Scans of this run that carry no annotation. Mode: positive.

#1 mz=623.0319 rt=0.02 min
M/Z	245.9373	269.9322	287.9453	289.9407	290.9295	291.9420	329.9607	331.9546	349.9640	351.9600	353.9493	373.9626	393.9710	395.9655	413.9750	415.9706	455.9867	457.9866	475.9938	477.9842	478.9788	540.0058	541.0101	558.0137	559.0173	623.0307
RA	3.6	4.3	4.6	8.3	4.5	3.8	4.0	12.2	3.4	8.3	3.5	5.0	20.2	3.8	16.0	11.2	20.1	7.8	20.3	40.2	6.1	96.3	15.6	34.9	4.4	100.0

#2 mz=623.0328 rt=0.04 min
M/Z	125.9926	269.9403	287.9481	289.9457	290.9219	291.9387	329.9558	331.9519	333.9454	349.9621	351.9603	352.9399	353.9538	373.9666	393.9713	395.9612	413.9789	415.9715	455.9861	457.9818	475.9920	477.9883	478.9957	540.0035	541.0057	558.0165	559.0171	623.0315
RA	4.4	5.2	5.6	7.3	4.5	4.2	4.2	14.1	4.4	4.9	10.1	4.8	4.5	4.8	26.2	5.3	15.6	14.7	20.5	7.7	19.2	41.0	6.1	100.0	10.4	35.8	5.2	95.8

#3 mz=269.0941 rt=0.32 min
M/Z	104.1077	125.0028	174.9899	181.0284	183.0451	184.0100	184.0746	201.0085	202.9998	207.0242	212.9910	213.0689	214.0699	229.0623	231.0067	239.0128	240.0154	240.0977	241.0167	242.0656	244.0561	254.9571	257.0052	258.1172	260.0700	261.0722	262.9551	266.0087
RA	100.0	16.9	6.7	19.5	6.6	6.3	61.0	12.2	7.3	6.2	7.8	23.9	6.5	14.5	6.7	39.0	7.7	48.0	10.5	18.4	9.5	10.2	6.6	13.4	13.3	6.3	17.2	9.0

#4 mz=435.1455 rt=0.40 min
M/Z	104.1041	195.0186	203.0380	229.0687	230.0316	231.0839	241.0653	244.0067	280.0949	402.9895
RA	11.0	5.5	5.1	100.0	5.8	23.5	4.9	5.0	11.1	5.0

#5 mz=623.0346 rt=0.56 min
M/Z	269.9311	274.9298	287.9502	289.9430	290.9258	291.9333	292.9264	311.9485	329.9571	331.9541	351.9576	353.9541	393.9704	395.9666	413.9759	415.9691	455.9875	457.9828	475.9937	476.9933	477.8964	477.9901	478.9937	540.0059	541.0131	558.0176	559.0094	623.0323
RA	5.0	6.3	6.6	11.1	5.1	5.7	6.4	4.5	5.0	16.9	11.8	7.3	28.5	6.4	19.7	16.6	25.9	6.9	28.5	3.7	4.1	53.0	5.9	100.0	15.8	39.6	4.2	90.0

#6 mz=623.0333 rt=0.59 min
M/Z	245.9413	269.9333	289.9434	291.9392	309.9517	329.9558	331.9527	333.9464	349.9642	351.9565	353.9568	373.9604	391.9722	393.9691	395.9679	413.9799	415.9682	416.9551	455.9880	457.9807	475.9933	477.9896	478.9838	540.0070	541.0104	558.0195	623.0334
RA	3.2	3.4	7.0	3.8	4.0	4.9	12.9	3.8	3.4	10.8	7.1	5.2	4.6	20.7	5.0	14.0	11.6	3.7	16.5	7.9	19.8	33.4	4.9	89.3	11.4	29.3	100.0

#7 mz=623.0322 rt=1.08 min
M/Z	125.9952	204.9740	269.9364	287.9469	289.9433	290.9319	291.9390	309.9502	329.9553	331.9558	351.9615	353.9557	373.9665	393.9090	393.9695	395.9663	413.9740	415.9710	455.9864	457.9871	475.9943	477.9880	478.9904	540.0060	541.0102	558.0153	559.0219	623.0317
RA	6.8	5.0	5.8	5.9	8.4	5.2	3.7	3.9	5.5	13.3	10.2	5.6	5.6	3.6	22.5	6.0	14.9	14.8	23.8	7.1	20.7	41.3	5.0	100.0	12.8	34.2	3.8	99.9

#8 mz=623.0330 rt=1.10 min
M/Z	204.9772	269.9348	287.9471	289.9428	290.9292	291.9362	329.9504	331.9543	333.9536	351.9560	353.9496	373.9649	391.9712	393.9702	395.9655	413.9766	415.9695	416.9570	455.9900	457.9877	475.9916	477.9876	478.9777	540.0065	541.0087	558.0186	559.0194	623.0319
RA	3.6	4.3	4.8	7.0	5.4	5.6	5.6	12.7	4.4	8.8	4.1	4.8	4.3	24.2	4.5	15.9	16.5	3.8	21.4	8.1	23.6	41.7	4.0	100.0	14.2	38.1	4.9	99.5

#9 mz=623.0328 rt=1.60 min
M/Z	125.9919	204.9747	245.9361	269.9346	287.9472	289.9454	290.9226	291.9384	329.9593	331.9559	333.9483	351.9559	353.9557	393.9686	395.9640	411.9797	413.9750	415.9740	455.9877	457.9791	475.9930	477.9890	478.9733	540.0056	541.0040	558.0168	559.0246	623.0322
RA	4.3	4.0	4.4	4.0	4.5	9.2	4.4	4.4	4.8	16.4	5.4	11.6	5.9	25.7	5.4	4.1	15.9	14.3	24.2	9.0	25.1	38.6	4.2	100.0	11.3	34.4	4.9	95.2

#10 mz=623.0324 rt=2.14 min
M/Z	125.9932	269.9382	274.9332	287.9446	289.9421	290.9305	291.9419	311.9448	331.9536	333.9515	351.9589	352.9448	353.9571	393.9691	395.9644	411.9761	413.9751	415.9749	455.9862	457.9850	475.9947	477.9889	478.9854	540.0060	541.0061	558.0182	559.0168	623.0319
RA	5.2	4.1	5.1	4.3	6.0	3.8	5.1	3.5	14.0	3.7	9.4	4.2	4.8	19.6	3.9	4.0	16.5	14.5	21.0	7.4	27.0	42.1	5.0	100.0	10.8	33.2	4.4	90.8

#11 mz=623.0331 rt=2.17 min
M/Z	125.9927	269.9381	274.9312	287.9499	289.9434	290.9270	291.9369	329.9525	331.9535	351.9598	353.9550	373.9649	391.9756	393.9700	395.9683	413.9754	415.9738	416.9722	455.9841	457.9854	475.9927	477.9880	478.9897	540.0064	541.0069	558.0151	559.0248	623.0314
RA	3.8	4.3	3.8	5.6	6.6	4.5	4.4	4.0	13.8	8.3	3.9	4.0	3.6	22.6	5.4	14.9	13.6	3.6	23.2	8.3	24.7	39.7	5.6	100.0	10.5	31.9	4.9	88.9

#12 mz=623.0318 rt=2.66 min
M/Z	125.9923	248.9818	274.9342	287.9474	289.9428	290.9252	291.9385	311.9445	329.9580	331.9531	349.9638	351.9565	353.9630	373.9576	393.9712	413.9748	415.9726	416.9582	455.9882	457.9848	475.9944	477.9887	478.9819	540.0053	541.0082	558.0169	559.0201	623.0330
RA	4.3	4.3	3.8	4.2	7.3	5.8	4.8	4.1	4.5	15.1	4.8	8.7	5.0	4.4	22.1	16.6	13.8	4.1	17.4	6.7	26.7	37.6	5.0	100.0	13.3	36.2	3.9	92.0

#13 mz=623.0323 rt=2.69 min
M/Z	125.9911	269.9346	287.9499	289.9421	290.9252	291.9376	309.9509	329.9579	331.9543	332.9407	349.9640	351.9585	353.9535	373.9632	393.9701	395.9671	413.9781	415.9735	455.9878	457.9794	475.9924	477.9886	478.9954	540.0073	541.0051	558.0178	559.0214	623.0308
RA	3.9	4.3	3.8	9.1	4.4	4.4	4.3	5.7	14.9	4.0	4.9	10.5	5.7	5.4	28.0	4.8	15.9	14.9	20.8	7.9	23.9	42.2	4.6	100.0	11.0	40.7	4.4	91.5

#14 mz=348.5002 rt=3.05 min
M/Z	97.0714	100.9860	121.0701	153.0641	178.0373	188.9263	190.9304	203.0639	212.0467	224.9359	227.9875	258.0992	263.0547	263.0913	265.9493	269.0959	271.0913	282.0395	286.1771	303.0961	308.2213	334.0597	335.0476	346.1951
RA	31.5	31.0	31.9	33.3	31.0	32.4	33.3	43.1	34.3	31.5	38.4	35.6	31.5	31.5	31.5	36.6	37.5	54.6	36.1	31.0	32.9	100.0	34.3	33.3

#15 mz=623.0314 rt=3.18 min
M/Z	125.9938	269.9391	274.9322	287.9449	289.9419	290.9252	292.9252	331.9528	333.9496	351.9571	352.9471	353.9521	393.9702	395.9683	411.9794	413.9773	415.9707	416.9564	455.9858	457.9903	475.9945	476.9926	477.9900	478.9821	540.0059	541.0073	558.0183	623.0327
RA	4.8	5.9	3.8	4.3	5.6	4.2	4.0	10.7	4.0	9.0	3.8	4.3	22.2	4.4	3.8	14.1	11.6	4.2	23.1	7.3	23.8	4.5	42.1	5.2	100.0	13.9	36.9	92.7

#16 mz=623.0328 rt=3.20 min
M/Z	204.9760	269.9394	287.9466	289.9420	290.9262	291.9370	329.9546	331.9528	349.9676	351.9608	352.9449	353.9595	373.9664	391.9740	393.9702	395.9713	413.9759	415.9720	455.9876	457.9852	475.9936	477.9868	478.9836	540.0042	541.0124	558.0196	559.0146	623.0311
RA	4.4	4.6	4.1	6.6	4.1	3.9	4.3	11.8	3.6	7.5	3.9	5.4	3.8	4.9	23.0	3.8	15.1	12.5	20.3	8.2	22.7	40.1	5.2	100.0	10.6	32.4	3.6	92.3

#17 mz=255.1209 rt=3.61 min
M/Z	104.1150	114.0678	120.0488	133.0651	137.0375	145.0509	146.0286	147.0758	159.0940	165.0749	166.0674	169.0501	169.0704	178.0610	179.0644	181.0850	181.1283	182.1086	188.0381	195.0815	195.1006	196.1408	197.1298	221.1188	222.1614	226.1628	251.8861	253.1810
RA	45.0	44.4	43.1	75.6	48.7	45.0	43.8	43.8	45.0	42.5	43.1	61.2	72.5	65.6	48.7	47.5	42.5	46.3	46.3	43.1	58.8	51.9	75.0	75.0	100.0	55.6	51.9	47.5

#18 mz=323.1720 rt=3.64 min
M/Z	110.0349	113.0403	113.0982	119.0892	126.0257	129.0671	137.0179	137.0471	138.0312	145.0529	145.1014	171.1127	173.0958	184.1292	211.0735	224.1551	225.1666	229.1476	237.0883	243.1532	251.0176	257.1556	289.1827	290.1298	290.1744	292.1626	294.1799	304.2024
RA	6.9	5.5	4.8	7.3	8.1	5.3	12.8	100.0	4.9	4.7	10.1	5.4	9.1	7.9	5.4	7.0	5.4	5.5	8.9	6.5	4.8	8.0	5.4	4.8	5.5	5.2	11.1	5.1

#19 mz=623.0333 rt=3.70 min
M/Z	125.9925	245.9367	269.9374	287.9461	289.9438	290.9268	291.9407	309.9483	329.9527	331.9540	333.9482	351.9588	353.9557	373.9623	391.9789	393.9684	413.9764	415.9733	455.9875	457.9849	475.9948	477.9881	478.9963	540.0063	541.0073	558.0172	559.0298	623.0323
RA	5.1	3.8	6.1	6.8	7.1	4.2	5.5	4.0	4.8	12.8	4.0	7.9	4.5	3.8	4.9	24.0	18.3	16.7	24.0	6.7	24.3	42.7	5.4	100.0	11.9	37.6	4.9	90.2

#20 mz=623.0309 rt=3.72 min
M/Z	125.9917	269.9338	289.9429	290.9346	291.9392	292.9253	311.9496	329.9590	331.9533	351.9629	352.9385	353.9498	373.9633	393.9717	395.9691	411.9822	413.9741	415.9717	455.9865	457.9738	475.9925	477.9882	478.9802	540.0055	541.0074	558.0137	559.0228	623.0319
RA	4.7	4.6	7.5	4.8	4.8	5.0	4.6	3.9	15.2	8.2	4.9	4.3	4.6	23.1	4.9	3.9	17.7	18.2	17.2	5.0	24.0	42.7	5.4	100.0	13.3	33.7	4.5	93.0

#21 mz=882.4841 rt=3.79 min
M/Z	145.0933	148.0048	209.0780	246.0672	315.1320	315.2339	349.1770	462.2520	483.2367	538.2918	561.2531	882.4900
RA	4.0	6.9	4.7	4.3	3.7	4.3	4.6	3.7	4.8	5.8	4.4	100.0

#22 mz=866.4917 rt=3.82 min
M/Z	104.0926	126.0274	252.1197	258.1154	331.1168	337.2278	401.2884	462.2454	462.2811	480.2900	502.3106	560.2639	600.2752	612.2971	626.2518	828.9609	866.4860
RA	5.7	6.2	5.5	6.2	3.9	5.1	4.1	8.2	6.3	5.0	3.9	5.5	4.1	4.6	6.2	4.0	100.0

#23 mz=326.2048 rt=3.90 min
M/Z	105.0689	107.0777	114.0684	115.0713	121.1007	126.0213	131.0837	149.0467	149.0965	153.0705	179.0727	181.1228	213.1460	215.0253	228.0984	233.0355	236.1335	237.1677	246.1665	251.0377	262.1585	266.1846	292.1655	294.1021	294.1829	295.1853	324.0994	326.2087
RA	8.7	9.8	18.3	7.8	13.8	9.5	12.7	8.3	34.7	10.8	7.8	9.2	10.9	10.9	10.2	27.3	7.5	9.6	7.5	14.3	22.1	9.0	8.2	10.3	100.0	19.9	7.5	67.1

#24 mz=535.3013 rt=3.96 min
M/Z	119.0878	126.0235	131.0937	145.0927	148.0049	197.1407	209.1332	227.1494	251.1717	269.1983	365.2904	382.3176	383.2989	384.2927	392.2543	392.2939	401.2979	402.3089	409.2488	409.2968	410.3020	411.2964	411.3296	462.2596	484.2511	517.2988	518.3245	533.3077
RA	22.7	26.3	17.6	32.6	29.8	18.3	34.6	19.6	27.6	20.6	23.8	26.2	41.0	23.0	21.2	30.5	34.8	19.0	19.6	18.3	100.0	37.2	28.2	22.3	28.1	27.8	20.8	35.3

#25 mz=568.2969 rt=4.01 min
M/Z	126.0230	145.1034	184.0758	209.1324	223.1516	236.0598	249.1644	251.1780	253.1968	363.2693	375.2662	381.2704	391.2605	393.2793	395.2589	397.3010	398.3073	399.2852	409.2786	411.2812	415.3294	417.3020	473.3271	491.3326	500.2865	518.3007	536.2974	552.2955
RA	29.8	21.2	27.1	14.9	19.0	17.8	26.1	23.9	14.4	22.5	29.1	21.6	20.4	45.1	29.6	25.6	14.7	36.0	26.7	14.1	20.6	18.3	33.3	100.0	33.3	35.9	27.0	15.2

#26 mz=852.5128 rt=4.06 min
M/Z	852.5109
RA	100.0

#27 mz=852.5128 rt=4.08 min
M/Z	147.9740	274.2036	309.2151	502.2929	503.3008	520.3199	578.3218	596.3340	612.2930	852.5110
RA	0.6	0.6	0.5	1.9	0.7	1.1	0.5	0.8	1.0	100.0

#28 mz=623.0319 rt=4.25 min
M/Z	125.9931	269.9369	287.9491	289.9437	290.9272	329.9597	331.9530	351.9598	353.9531	373.9642	393.9691	395.9680	413.9757	415.9706	455.9873	457.9844	475.9919	477.9890	478.9837	540.0052	541.0121	558.0180	559.0187	623.0313
RA	4.1	3.6	3.9	6.7	3.7	3.8	12.8	7.4	4.7	4.4	20.7	5.3	14.7	12.5	19.0	5.3	22.8	39.9	4.5	98.8	10.5	32.9	4.8	100.0

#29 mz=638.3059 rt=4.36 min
M/Z	107.0839	126.0227	145.1014	147.1178	157.1008	159.1188	171.1137	187.1447	199.1499	201.1665	211.1463	213.1610	222.0767	227.1805	241.1960	250.1065	253.1954	255.2136	269.1891	351.3004	356.1872	361.2929	379.2949	380.2987	504.3124	505.3183	506.3109	522.3210
RA	4.5	24.3	7.7	8.3	5.1	18.3	5.1	5.2	5.5	5.5	6.4	14.4	4.8	14.8	11.2	15.1	17.1	5.4	4.6	5.0	4.7	4.9	30.6	14.5	100.0	34.8	8.8	10.0

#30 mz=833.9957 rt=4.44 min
M/Z	377.2830	378.2869	395.2929	396.2980	413.3036	420.2195	502.2974	503.3007	504.3066	520.3079	521.3112	522.3124	538.3181	539.3195	540.3186	556.3287	557.3326	558.3347
RA	8.7	3.2	8.4	3.2	3.0	3.0	35.9	11.7	7.1	78.2	23.7	8.4	100.0	33.3	10.6	45.5	16.7	5.4

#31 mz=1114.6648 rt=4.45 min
M/Z	377.2834	395.2925	502.2967	503.2996	504.3100	505.3131	518.2927	520.3077	521.3117	522.3153	523.3222	538.3186	539.3213	540.3248	541.3308	556.3286	557.3320	558.3342
RA	4.5	4.4	39.7	14.8	24.1	6.5	3.6	100.0	37.9	25.2	6.5	83.5	30.7	17.3	4.5	53.7	22.3	7.9

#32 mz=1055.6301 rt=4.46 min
M/Z	379.2962	464.2812	465.2850	482.2921	500.3009	502.2983	503.3024	504.3124	505.3163	506.3138	520.3073	521.3112	522.3229	523.3262	538.3173	540.3327	541.3374	556.3298	558.3440
RA	4.2	21.3	5.6	4.5	3.7	10.0	3.5	100.0	28.7	5.5	26.5	8.9	53.7	14.7	5.4	18.9	5.3	5.1	7.2

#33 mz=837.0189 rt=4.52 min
M/Z	379.2983	504.3127	505.3159	506.3148	522.3232	523.3260	524.3260	540.3344	541.3378	558.3446	559.3491
RA	5.5	100.0	32.3	9.0	61.8	20.4	6.5	22.1	7.7	9.0	3.1

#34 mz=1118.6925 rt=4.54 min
M/Z	379.2982	504.3128	505.3160	506.3143	522.3231	523.3264	524.3246	540.3334	541.3362	542.3359	558.3445	559.3466	1115.6907	1116.6930
RA	3.7	100.0	35.6	10.8	73.5	26.2	7.9	29.0	10.1	3.4	12.6	4.4	4.2	3.1

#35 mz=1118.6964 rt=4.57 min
M/Z	379.2984	504.3130	505.3163	506.3152	522.3235	523.3267	524.3251	540.3336	541.3371	542.3362	558.3441	559.3479	1115.6880
RA	3.7	100.0	35.4	10.4	74.5	26.5	8.0	28.8	10.4	3.2	12.6	4.4	4.3

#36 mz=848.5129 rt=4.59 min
M/Z	379.2962	504.3120	505.3189	506.3113	522.3258	523.3256	524.3292	526.2908	540.3344	541.3380	544.3072	545.3017	558.3439	562.3155	563.3239	564.3192	580.3274	581.3312	582.3293
RA	5.5	86.5	32.7	9.2	51.0	18.1	6.5	7.1	14.9	6.6	10.1	3.9	5.8	23.4	8.2	3.2	100.0	35.9	11.5

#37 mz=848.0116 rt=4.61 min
M/Z	379.2981	504.3124	505.3152	506.3118	522.3221	523.3277	524.3267	526.2935	540.3350	541.3301	544.3069	558.3494	562.3168	563.3179	580.2037	580.3262	581.3309	582.3295	583.3309
RA	5.3	85.4	26.7	7.2	53.6	16.0	4.4	5.7	17.8	5.7	11.1	6.2	25.8	6.9	4.2	100.0	33.4	11.5	3.3

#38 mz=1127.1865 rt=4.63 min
M/Z	504.3145	505.3171	506.3130	522.2268	522.3228	523.3287	524.3211	540.3333	541.3391	542.3333	558.3452	559.3447	560.3525	562.3215	575.3690	580.3265	581.3303	582.3257	1115.6924	1116.6914	1117.6805
RA	59.9	20.8	7.8	3.9	79.8	26.4	7.0	61.7	15.4	5.2	39.8	9.7	5.3	6.8	3.8	100.0	32.9	13.0	17.7	12.9	5.5

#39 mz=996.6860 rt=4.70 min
M/Z	379.2957	504.3137	505.3159	506.3144	522.3243	523.3266	524.3200	540.3322
RA	7.6	100.0	35.6	8.3	46.3	19.7	4.8	8.3

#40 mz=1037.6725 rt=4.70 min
M/Z	379.3015	504.3132	505.3185	506.3105	522.3251	523.3317	540.3269
RA	6.6	100.0	27.1	5.6	40.0	16.6	6.0

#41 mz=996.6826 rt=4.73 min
M/Z	379.3002	504.3135	505.3177	506.3095	522.3238	523.3272	524.3290	540.3359	541.3403
RA	8.3	100.0	39.1	10.1	45.1	14.3	5.3	11.9	3.7

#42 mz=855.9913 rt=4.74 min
M/Z	296.2318	379.2958	380.2971	504.3143	505.3164	506.3174	522.3237	523.3273	524.3377	540.3380	541.3420	542.2647	544.3072	558.3409	562.3191	563.3237	578.2903	580.3270	581.3266	582.3049	596.2997	597.3008	598.2974	602.2922
RA	4.6	6.1	4.1	100.0	39.1	15.1	58.6	23.4	5.1	11.4	5.8	5.2	3.6	5.1	12.3	4.0	5.2	39.6	11.2	4.2	14.0	6.5	4.1	5.3

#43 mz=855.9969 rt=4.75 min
M/Z	296.2366	379.2987	504.3120	505.2209	505.3168	506.3178	507.3050	522.3212	523.3253	524.2629	524.3207	540.3405	541.3387	542.2601	544.2864	544.3164	545.3027	558.3007	558.3499	562.3150	578.2801	580.3262	581.3174	582.3035	596.2878	597.3029	598.2923	602.2995
RA	3.3	7.5	100.0	3.1	29.5	11.7	3.1	56.3	17.3	3.2	3.6	14.1	6.9	6.8	3.4	3.8	3.1	3.0	5.0	10.0	4.0	39.4	7.9	3.4	17.0	6.5	4.9	3.9

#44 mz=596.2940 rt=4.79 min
M/Z	95.0878	97.0618	147.0849	149.1385	163.9781	173.1353	184.0767	185.0629	187.1388	199.1428	209.1258	224.2588	250.1204	258.1662	341.0625	379.2993	503.2924	504.2786	504.3161	536.1615	560.2811	577.3245	578.1622	578.2014	578.2747	579.2918	580.2762	596.2906
RA	1.5	1.3	1.2	1.5	1.4	1.3	3.4	1.5	1.2	1.1	1.6	1.2	1.7	1.2	1.2	3.4	1.2	2.4	3.1	1.5	1.6	1.2	1.2	2.0	9.0	3.1	1.6	100.0

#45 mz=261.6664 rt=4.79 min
M/Z	107.0890	108.0157	126.0233	143.0845	145.1032	147.1198	157.0967	159.1177	171.1184	172.1246	173.1306	185.1299	186.1427	197.1319	199.1494	200.1562	201.1605	213.1659	215.1721	225.1629	227.1774	228.1900	229.1992	239.1851	241.2008	253.1952	254.2005	255.2069
RA	10.2	13.8	100.0	12.5	19.7	14.4	9.8	20.9	11.7	4.8	4.8	10.3	5.0	6.8	22.1	5.1	6.0	22.3	5.5	11.7	15.4	5.9	5.7	8.6	6.2	26.5	13.4	5.5

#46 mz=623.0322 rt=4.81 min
M/Z	269.9335	287.9463	289.9413	290.9292	291.9412	329.9556	331.9521	333.9507	349.9651	351.9605	352.9436	353.9556	373.9634	391.9755	393.9693	395.9656	413.9759	415.9719	455.9876	457.9840	475.9940	477.9886	478.9902	540.0056	541.0092	558.0171	559.0148	623.0315
RA	3.9	4.7	8.9	6.4	3.6	4.7	11.3	4.2	3.5	9.3	3.9	5.4	4.6	3.8	25.9	4.7	15.8	15.2	19.8	5.5	24.3	36.4	4.6	100.0	12.8	33.8	3.5	93.6

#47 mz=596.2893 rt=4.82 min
M/Z	109.1052	118.0903	126.0236	145.1340	160.1221	162.1025	171.1183	184.0744	213.1650	227.1801	228.1845	246.1762	255.1994	261.1499	266.2432	284.2614	286.1886	319.1602	379.2706	379.3089	396.3181	504.3137	505.3282	542.2473	560.2849	578.2836	579.2781	596.2938
RA	1.4	1.2	1.2	1.3	1.4	1.5	1.7	1.4	1.4	1.2	1.4	1.2	2.3	1.5	1.4	1.5	1.2	1.2	1.2	2.7	1.6	3.7	2.0	1.5	3.4	14.7	5.0	100.0

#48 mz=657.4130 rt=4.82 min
M/Z	118.0874	119.0905	504.3170	639.3646	639.4074	657.4160
RA	100.0	6.3	9.0	3.2	8.7	32.7

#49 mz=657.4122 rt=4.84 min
M/Z	118.0879	119.0896	126.0242	145.0950	213.1627	253.1783	269.1829	284.2563	379.2960	504.3074	505.3195	639.4086	640.4083	657.4202
RA	100.0	4.3	3.6	3.5	3.1	3.4	3.5	3.2	7.7	10.6	3.3	5.1	3.5	25.4

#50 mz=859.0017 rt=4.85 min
M/Z	298.2794	379.2924	504.3135	505.2080	505.2565	505.3184	506.3092	507.3095	522.3223	523.3225	524.3241	525.3298	526.2953	540.3342	541.3403	542.2681	544.2507	544.2996	545.2927	558.3439	562.3158	563.3256	580.3283	581.3341	582.3286	596.2922	597.2897	602.3179
RA	4.5	8.2	100.0	4.2	6.8	38.6	13.1	3.8	56.0	21.0	7.3	3.6	7.7	14.2	5.2	5.1	5.9	12.4	3.9	8.9	22.7	8.4	98.6	31.7	7.9	18.0	8.5	6.2

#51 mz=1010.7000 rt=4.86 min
M/Z	379.2998	504.3132	505.3162	506.3142	522.3242	523.3262	524.3279	540.3353	541.3436	558.3456
RA	8.6	100.0	34.2	8.5	58.8	19.5	5.9	11.0	3.1	4.4

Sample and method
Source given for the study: animalia
MS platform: maXis
Preparation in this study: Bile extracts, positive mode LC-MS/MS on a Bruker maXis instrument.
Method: positive mode LC-MS/MS, maXis
Material: bile
Title: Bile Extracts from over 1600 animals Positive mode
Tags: Bile Acids, Animals, Bile Salts
